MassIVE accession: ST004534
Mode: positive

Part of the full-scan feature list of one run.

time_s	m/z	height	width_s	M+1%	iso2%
151	1017.705	2.0e5	3	-	-
151	1018.933	2.7e4	7	-	-
151	1009.373	2.6e4	10	-	-
152	1001.783	1.6e5	3	-	-
152	1028.740	8.1e4	4	-	-
152	1040.537	2.7e4	5	-	-
152	1031.074	1.7e4	5	-	-
153	1001.645	1.6e5	3	63	-
153	1023.647	1.3e5	4	57	88
153	1011.875	2.3e4	5	-	-
153	1029.564	2.1e4	6	-	-
156	1064.621	2.6e4	6	-	-
157	1053.758	7.7e4	4	-	-
157	1050.800	4.2e4	6	-	-
157	1062.868	3.7e4	4	-	-
159	1050.828	4.1e4	3	-	-
159	1099.030	2.1e4	6	-	-
159	1053.767	8.5e4	4	-	-
161	1055.742	1.2e5	3	-	-
161	1093.334	2.6e4	6	-	-
164	1110.365	4.6e4	9	-	-
164	1117.197	1.8e4	6	-	-
164	1125.984	1.7e4	8	-	-
165	1143.880	9.0e4	9	-	-
165	1126.991	2.1e4	9	-	-
166	1147.377	6.3e4	9	-	-
166	1136.524	1.7e4	5	-	-
166	1115.712	1.7e4	4	-	-
167	1110.788	1.0e5	9	-	-
167	1117.361	6.1e4	6	-	-
167	1101.326	5.0e4	9	-	-
167	1105.747	4.4e4	7	-	-
167	1100.911	2.4e4	8	-	-
167	1134.544	2.2e4	6	-	-
168	1114.342	4.6e4	6	-	-
168	1125.583	2.1e4	7	-	-
168	1128.168	2.1e4	9	-	-
169	1101.049	3.1e4	9	-	-
169	1105.092	1.7e4	6	-	-
169	1120.781	3.1e4	6	-	-
169	1104.065	2.3e4	9	-	-
169	1102.533	2.2e4	9	-	-
169	1138.011	2.2e4	6	-	-
169	1116.516	1.9e4	4	-	-
169	1128.001	1.7e4	6	-	-
170	1125.197	1.8e4	4	-	-
171	1142.342	1.1e5	9	-	-
171	1131.520	5.3e4	7	-	-
171	1111.539	1.9e4	9	-	-
174	1150.346	1.5e5	6	-	-
174	1177.805	8.2e4	5	-	-
175	1191.785	5.4e4	3	-	-
176	1173.603	3.2e4	3	-	-
177	1154.018	3.3e4	6	-	-
177	1180.551	2.5e4	6	-	-
177	1185.923	6.2e4	6	-	-
178	1156.309	7.5e4	5	-	-
